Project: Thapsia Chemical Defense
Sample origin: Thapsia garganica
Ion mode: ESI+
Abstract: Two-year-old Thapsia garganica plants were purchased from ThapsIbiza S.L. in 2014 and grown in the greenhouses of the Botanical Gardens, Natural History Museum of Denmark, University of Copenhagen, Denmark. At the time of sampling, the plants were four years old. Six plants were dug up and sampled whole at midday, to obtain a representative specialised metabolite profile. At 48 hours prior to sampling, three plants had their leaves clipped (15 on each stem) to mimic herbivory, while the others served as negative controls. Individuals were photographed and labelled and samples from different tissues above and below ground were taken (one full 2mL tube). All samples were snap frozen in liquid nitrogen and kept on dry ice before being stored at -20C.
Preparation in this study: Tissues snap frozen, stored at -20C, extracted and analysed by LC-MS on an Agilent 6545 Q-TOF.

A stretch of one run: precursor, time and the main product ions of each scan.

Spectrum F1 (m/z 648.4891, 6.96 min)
strong (>30%): 408.2807 560.4007
medium (5-30%): 40.9610 79.0518 111.0439 123.0794 123.1246 151.0368 211.0567 212.0575 247.1287 263.1644 264.1657 303.1659 407.4465 450.3250 519.3685 520.3705 561.2255 602.2934 602.3895 644.7853

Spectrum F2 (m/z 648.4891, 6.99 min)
strong (>30%): 519.3981 520.3693 559.3965 630.4762 648.4922
medium (5-30%): 254.1068 291.1603 335.2560 373.2382 374.2722 489.3539 518.3875 519.3663 530.4305 559.4424 560.4034 561.1022 561.4067 601.4460 631.2558 631.4904 638.4313

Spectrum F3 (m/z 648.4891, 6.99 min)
strong (>30%): 123.1174 207.0946 212.0591 264.1613 303.1535 337.2699 392.2448 519.3547 520.3704 560.3992
medium (5-30%): 180.1082 195.0936 248.1336 336.2194 378.0466 408.2774 422.2946 464.3442 519.3993 520.6844 630.4722 648.4889

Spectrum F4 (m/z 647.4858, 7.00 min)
strong (>30%): 519.3637
medium (5-30%): 153.0518 209.1158 247.1283 253.1104 263.1244 317.2112 365.2246 391.2432 407.2755 421.2932 463.3399 463.4747 465.3399 477.3525 559.3934 560.4036 647.4954
weak (<5%): 520.6373

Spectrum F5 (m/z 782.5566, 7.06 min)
strong (>30%): 60.0441 102.0910 782.5541
weak (<5%): 101.0713

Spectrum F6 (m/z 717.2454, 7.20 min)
strong (>30%): 186.2219 717.2432
medium (5-30%): 101.0698 283.0458 285.0400
weak (<5%): 256.7716 268.9991 301.0795 406.9427 657.4902 694.5208 713.5475

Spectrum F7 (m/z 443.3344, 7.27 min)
strong (>30%): 73.0269 443.3338

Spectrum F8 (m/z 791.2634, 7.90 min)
strong (>30%): 791.2638
weak (<5%): 64.9757 102.0910 180.8756 317.3593 577.1948 745.4963 786.0461 786.6855 787.0524 787.9032

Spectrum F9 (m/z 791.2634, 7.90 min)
strong (>30%): 791.2646
medium (5-30%): 123.1160
weak (<5%): 123.1431 179.0021 511.2827 512.7817 521.3071 535.4738 535.8459 579.7226 745.5225 786.0648 787.0727 787.7418 788.2175

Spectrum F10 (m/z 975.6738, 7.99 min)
strong (>30%): 975.6698
weak (<5%): 662.3450 663.3640 808.2191 969.6660 972.4672 973.4886

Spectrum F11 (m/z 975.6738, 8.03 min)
strong (>30%): 975.6757
medium (5-30%): 223.1120
weak (<5%): 66.9137 352.8409 603.5385 651.4374 762.4094 762.4394 929.5785 931.7859 968.9129 969.6041 971.2306 973.2028

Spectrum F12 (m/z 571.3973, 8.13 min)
strong (>30%): 89.0593 236.1857 315.0608 479.3525 569.4582
medium (5-30%): 531.7116 571.3902

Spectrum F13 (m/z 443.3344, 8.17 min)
strong (>30%): 443.3340
medium (5-30%): 443.6747
weak (<5%): 443.4471

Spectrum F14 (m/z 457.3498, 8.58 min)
strong (>30%): 70.0647 457.3507
medium (5-30%): 188.1369 193.7829
weak (<5%): 158.8303

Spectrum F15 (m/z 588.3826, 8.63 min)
strong (>30%): 102.0911
medium (5-30%): 60.0436 588.3797
weak (<5%): 520.3322

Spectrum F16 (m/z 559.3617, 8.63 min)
strong (>30%): 119.0065 235.1249 557.4812
medium (5-30%): 49.9601 86.0578 325.2367 428.3887 555.8018

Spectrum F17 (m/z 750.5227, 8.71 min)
strong (>30%): 88.0755 750.5236
medium (5-30%): 60.0443 88.1115

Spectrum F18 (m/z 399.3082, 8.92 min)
strong (>30%): 217.1018 316.7689 399.3083
medium (5-30%): 226.0863 316.8049 386.9998

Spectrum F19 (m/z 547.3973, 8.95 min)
strong (>30%): 483.3912
medium (5-30%): 436.7971

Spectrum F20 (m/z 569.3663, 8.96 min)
strong (>30%): 45.0325 121.0971 138.0292 174.0512 198.0492 211.0565 396.4163 407.2746 566.0170
medium (5-30%): 138.0500 566.1053

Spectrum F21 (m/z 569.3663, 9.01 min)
strong (>30%): 71.0846 89.0572 211.0567 396.4243
medium (5-30%): 142.0688 407.2842 463.3323
weak (<5%): 211.1344 380.3127

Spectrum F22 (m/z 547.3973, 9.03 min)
strong (>30%): 187.0334 235.1260 547.4045
medium (5-30%): 135.8974 187.0536 187.0830 351.2393 368.6974 544.9565
weak (<5%): 187.1059 343.0263

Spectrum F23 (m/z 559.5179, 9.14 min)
strong (>30%): 559.5163
medium (5-30%): 261.2211 337.1983
weak (<5%): 133.0997 261.2841 261.3022 391.7800

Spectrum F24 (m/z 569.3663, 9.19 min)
strong (>30%): 523.3608
medium (5-30%): 79.0143 211.0954 223.1301 245.1387 267.1180 313.2737 334.2458 394.2689 449.3236 450.3311 477.3607 505.3529 508.3705 521.3475 524.3658
weak (<5%): 407.2728 523.8150

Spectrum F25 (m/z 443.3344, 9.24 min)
strong (>30%): 443.3343
weak (<5%): 101.9240

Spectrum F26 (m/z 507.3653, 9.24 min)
strong (>30%): 125.0973 229.1426
medium (5-30%): 229.1749 330.2235

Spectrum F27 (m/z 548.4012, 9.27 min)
strong (>30%): 57.0687 186.2188 313.2720
medium (5-30%): 107.9090 345.6653 439.0122
weak (<5%): 148.9121

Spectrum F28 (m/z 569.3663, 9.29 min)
strong (>30%): 79.0153 89.0583 111.1169 211.0943 407.2763 503.3190
medium (5-30%): 79.0493 79.0605 117.0167 407.3841

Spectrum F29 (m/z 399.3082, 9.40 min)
strong (>30%): 115.8205

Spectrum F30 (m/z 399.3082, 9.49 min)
strong (>30%): 60.0442 377.4065
medium (5-30%): 60.0794 399.3076

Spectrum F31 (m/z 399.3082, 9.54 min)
strong (>30%): 399.3052
medium (5-30%): 58.0002 91.5210
weak (<5%): 43.5533

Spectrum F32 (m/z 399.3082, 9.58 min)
strong (>30%): 45.0331 399.3118
medium (5-30%): 45.0669

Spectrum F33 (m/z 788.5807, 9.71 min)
strong (>30%): 60.0441 102.0912
medium (5-30%): 788.5806

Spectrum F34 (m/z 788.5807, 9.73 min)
strong (>30%): 60.0440 102.0908
medium (5-30%): 788.5793

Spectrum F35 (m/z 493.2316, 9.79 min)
strong (>30%): 124.9369 156.9640
medium (5-30%): 212.9876 461.2044
weak (<5%): 62.9798 95.0827

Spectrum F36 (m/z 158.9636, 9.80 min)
strong (>30%): 90.9736
medium (5-30%): 129.6119
